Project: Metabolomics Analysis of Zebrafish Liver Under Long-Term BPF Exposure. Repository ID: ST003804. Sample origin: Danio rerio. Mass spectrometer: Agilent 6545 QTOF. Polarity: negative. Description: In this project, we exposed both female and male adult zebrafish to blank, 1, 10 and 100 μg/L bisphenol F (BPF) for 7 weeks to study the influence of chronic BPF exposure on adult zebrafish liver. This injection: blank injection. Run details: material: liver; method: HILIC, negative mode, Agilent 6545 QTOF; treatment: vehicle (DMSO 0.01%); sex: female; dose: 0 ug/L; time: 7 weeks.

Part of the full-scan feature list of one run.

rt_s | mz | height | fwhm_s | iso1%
15 | 103.0 | 2.8e2 | 7 | -
20 | 281.0 | 2.8e2 | 14 | -
35 | 101.0 | 3.9e2 | 9 | -
37 | 534.8 | 4.5e2 | 17 | -
38 | 493.9 | 3.4e2 | 16 | -
38 | 343.1 | 3.0e2 | 15 | -
41 | 101.0 | 3.6e2 | 9 | -
41 | 674.8 | 3.3e2 | 14 | -
41 | 173.0 | 2.9e2 | 12 | -
42 | 78.0 | 3.1e2 | 7 | -
43 | 441.9 | 4.0e2 | 16 | -
43 | 597.8 | 2.6e2 | 13 | -
45 | 606.9 | 2.9e2 | 10 | -
46 | 588.8 | 3.8e2 | 15 | -
46 | 494.9 | 3.1e2 | 15 | -
47 | 136.0 | 4.0e2 | 21 | -
47 | 570.8 | 3.7e2 | 16 | -
47 | 595.8 | 3.4e2 | 6 | -
48 | 238.1 | 3.8e2 | 23 | -
48 | 432.9 | 2.8e2 | 15 | -
48 | 966.0 | 2.4e2 | 14 | -
49 | 552.8 | 4.5e2 | 17 | -
49 | 520.8 | 4.0e2 | 16 | -
49 | 500.8 | 3.6e2 | 15 | -
49 | 101.1 | 3.6e2 | 6 | -
50 | 194.9 | 3.5e2 | 16 | -
54 | 78.0 | 3.4e2 | 12 | -
55 | 319.2 | 4.0e2 | 4 | -
55 | 101.0 | 3.5e2 | 8 | -
56 | 590.4 | 4.4e2 | 5 | -
56 | 397.2 | 4.3e2 | 4 | -
58 | 315.1 | 4.3e2 | 4 | -
58 | 383.4 | 3.8e2 | 5 | -
59 | 454.2 | 4.2e2 | 5 | -
60 | 299.3 | 4.5e2 | 5 | -
60 | 897.6 | 3.2e2 | 5 | -
60 | 271.2 | 3.2e2 | 5 | -
60 | 129.1 | 2.3e2 | 11 | -
62 | 101.0 | 3.8e2 | 31 | -
62 | 239.1 | 3.4e2 | 14 | -
63 | 742.5 | 3.2e2 | 5 | -
67 | 183.0 | 4.4e2 | 13 | -
72 | 248.1 | 3.9e2 | 7 | -
75 | 199.1 | 3.8e2 | 6 | -
76 | 93.0 | 3.2e2 | 30 | -
76 | 78.0 | 3.0e2 | 14 | -
79 | 296.1 | 4.2e2 | 5 | -
79 | 173.0 | 4.1e2 | 11 | -
80 | 252.9 | 4.0e2 | 5 | -
80 | 140.1 | 3.7e2 | 10 | -
80 | 165.0 | 2.8e2 | 4 | -
81 | 588.8 | 4.2e2 | 13 | -
81 | 570.8 | 4.0e2 | 12 | -
81 | 128.0 | 3.1e2 | 5 | -
81 | 234.9 | 2.5e2 | 4 | -
82 | 456.8 | 4.5e2 | 21 | -
82 | 430.8 | 3.7e2 | 23 | -
82 | 346.9 | 2.5e2 | 9 | -
83 | 326.2 | 2.6e2 | 15 | -
84 | 552.8 | 4.5e2 | 16 | -
84 | 107.9 | 3.7e2 | 28 | -
86 | 529.3 | 3.2e2 | 9 | -
86 | 526.3 | 2.9e2 | 16 | -
87 | 129.1 | 2.8e2 | 10 | -
89 | 556.3 | 3.9e2 | 11 | -
90 | 578.8 | 4.2e2 | 8 | -
91 | 596.8 | 4.1e2 | 21 | -
94 | 284.3 | 3.6e2 | 15 | -
96 | 513.2 | 3.5e2 | 27 | -
97 | 519.8 | 4.2e2 | 24 | -
98 | 92.0 | 3.0e2 | 9 | -
98 | 520.8 | 2.8e2 | 14 | -
100 | 366.0 | 2.8e2 | 8 | -
101 | 855.5 | 3.4e2 | 9 | -
101 | 272.9 | 3.2e2 | 18 | -
101 | 966.0 | 3.1e2 | 22 | -
101 | 471.1 | 3.1e2 | 14 | -
101 | 857.5 | 3.0e2 | 4 | -
102 | 764.5 | 4.4e2 | 10 | -
102 | 892.6 | 4.3e2 | 11 | -
102 | 850.6 | 3.3e2 | 6 | -
102 | 89.0 | 3.0e2 | 8 | -
103 | 352.3 | 4.5e2 | 33 | -
103 | 379.9 | 4.4e2 | 10 | -
103 | 441.9 | 4.1e2 | 22 | -
104 | 894.6 | 3.9e2 | 10 | -
104 | 470.0 | 3.6e2 | 10 | -
105 | 806.5 | 4.3e2 | 11 | -
105 | 233.9 | 2.9e2 | 9 | -
107 | 763.6 | 4.4e2 | 6 | -
108 | 288.1 | 4.4e2 | 9 | -
108 | 239.1 | 4.0e2 | 14 | -
108 | 150.0 | 4.0e2 | 25 | -
108 | 278.9 | 3.2e2 | 9 | -
109 | 783.2 | 4.2e2 | 6 | -
109 | 179.0 | 3.2e2 | 8 | -
111 | 173.0 | 3.4e2 | 5 | -
112 | 284.3 | 4.3e2 | 128 | -
114 | 89.0 | 2.7e2 | 7 | -
115 | 365.1 | 4.5e2 | 5 | -
117 | 312.0 | 2.7e2 | 18 | -
118 | 125.9 | 4.2e2 | 49 | -
122 | 276.9 | 3.8e2 | 47 | -
124 | 477.8 | 3.2e2 | 27 | -
124 | 597.8 | 2.4e2 | 5 | -
125 | 534.8 | 3.8e2 | 47 | -
127 | 180.0 | 3.3e2 | 4 | -
128 | 101.0 | 3.8e2 | 12 | -
129 | 79.0 | 3.8e2 | 137 | -
130 | 93.0 | 3.1e2 | 19 | -
130 | 312.2 | 2.9e2 | 15 | -
130 | 78.0 | 2.7e2 | 5 | -
131 | 165.0 | 3.0e2 | 30 | -
132 | 85.0 | 3.4e2 | 23 | -
132 | 177.0 | 3.2e2 | 7 | -
133 | 101.0 | 3.6e2 | 12 | -
133 | 171.1 | 3.2e2 | 7 | -
135 | 343.1 | 2.7e2 | 19 | -
136 | 432.9 | 3.1e2 | 18 | -
136 | 224.1 | 2.7e2 | 7 | -
137 | 257.9 | 3.5e2 | 10 | -
137 | 493.9 | 3.4e2 | 25 | -
138 | 588.8 | 3.9e2 | 45 | -
138 | 312.1 | 3.0e2 | 8 | -
138 | 129.0 | 2.7e2 | 20 | -
139 | 85.0 | 4.4e2 | 17 | -
139 | 267.0 | 4.0e2 | 7 | -
139 | 430.8 | 3.6e2 | 42 | -
142 | 137.0 | 4.1e2 | 4 | -
142 | 500.8 | 3.7e2 | 45 | -
142 | 89.0 | 3.7e2 | 25 | -
144 | 552.8 | 4.0e2 | 50 | -
144 | 200.0 | 3.8e2 | 6 | -
145 | 520.8 | 4.2e2 | 49 | -
145 | 470.0 | 3.1e2 | 9 | -
145 | 78.0 | 2.9e2 | 16 | -
146 | 224.5 | 4.1e2 | 10 | -
146 | 113.0 | 3.9e2 | 31 | -
146 | 171.1 | 2.5e2 | 8 | -
147 | 441.9 | 3.8e2 | 47 | -
149 | 578.8 | 4.4e2 | 53 | -
149 | 570.8 | 4.2e2 | 44 | -
150 | 674.8 | 3.3e2 | 15 | -
154 | 597.8 | 2.6e2 | 12 | -
156 | 442.9 | 2.8e2 | 16 | -
156 | 173.0 | 2.7e2 | 6 | -
158 | 493.9 | 3.0e2 | 10 | -
159 | 165.0 | 3.1e2 | 25 | -
160 | 101.0 | 3.9e2 | 27 | -
160 | 562.9 | 2.3e2 | 9 | -
162 | 129.0 | 3.3e2 | 17 | -
169 | 622.0 | 3.6e2 | 10 | -
169 | 266.1 | 3.2e2 | 10 | -
169 | 78.0 | 3.2e2 | 27 | -
170 | 220.1 | 3.7e2 | 11 | -
174 | 171.1 | 2.9e2 | 11 | -
178 | 149.0 | 4.0e2 | 8 | -
179 | 101.1 | 3.8e2 | 13 | -
179 | 71.0 | 3.7e2 | 10 | -
182 | 442.9 | 3.2e2 | 12 | -
183 | 500.8 | 3.6e2 | 58 | -
185 | 106.0 | 2.9e2 | 6 | -
185 | 340.0 | 2.7e2 | 6 | -
186 | 588.8 | 2.9e2 | 9 | -
187 | 441.9 | 4.4e2 | 71 | -
187 | 93.0 | 3.1e2 | 14 | -
187 | 165.0 | 2.5e2 | 6 | -
190 | 430.8 | 3.1e2 | 12 | -
190 | 85.0 | 2.6e2 | 13 | -
191 | 257.9 | 2.9e2 | 17 | -
193 | 101.1 | 4.0e2 | 12 | -
193 | 238.1 | 2.9e2 | 24 | -
193 | 493.9 | 2.9e2 | 26 | -
193 | 215.1 | 2.4e2 | 5 | -
195 | 239.1 | 2.7e2 | 8 | -
196 | 595.8 | 2.7e2 | 11 | -
197 | 384.0 | 4.1e2 | 14 | -
198 | 256.2 | 4.4e2 | 17 | -
201 | 78.0 | 3.1e2 | 18 | -
201 | 477.8 | 3.1e2 | 24 | -
202 | 165.0 | 3.0e2 | 8 | -
203 | 265.1 | 3.6e2 | 12 | -
208 | 289.0 | 2.9e2 | 9 | -
209 | 250.1 | 3.6e2 | 15 | -
209 | 271.0 | 3.1e2 | 13 | -
209 | 674.8 | 2.9e2 | 18 | -
210 | 430.8 | 3.3e2 | 37 | -
210 | 595.8 | 2.8e2 | 15 | -
211 | 400.1 | 4.3e2 | 16 | -
212 | 578.8 | 3.8e2 | 65 | -
213 | 966.0 | 3.0e2 | 9 | -
213 | 106.0 | 2.7e2 | 17 | -
215 | 281.0 | 3.2e2 | 11 | -
215 | 78.0 | 2.9e2 | 27 | -
215 | 432.9 | 2.8e2 | 18 | -
216 | 141.0 | 3.3e2 | 15 | -
216 | 493.9 | 3.2e2 | 27 | -
217 | 552.8 | 4.2e2 | 64 | -
217 | 73.0 | 3.9e2 | 22 | -
217 | 127.0 | 3.1e2 | 10 | -
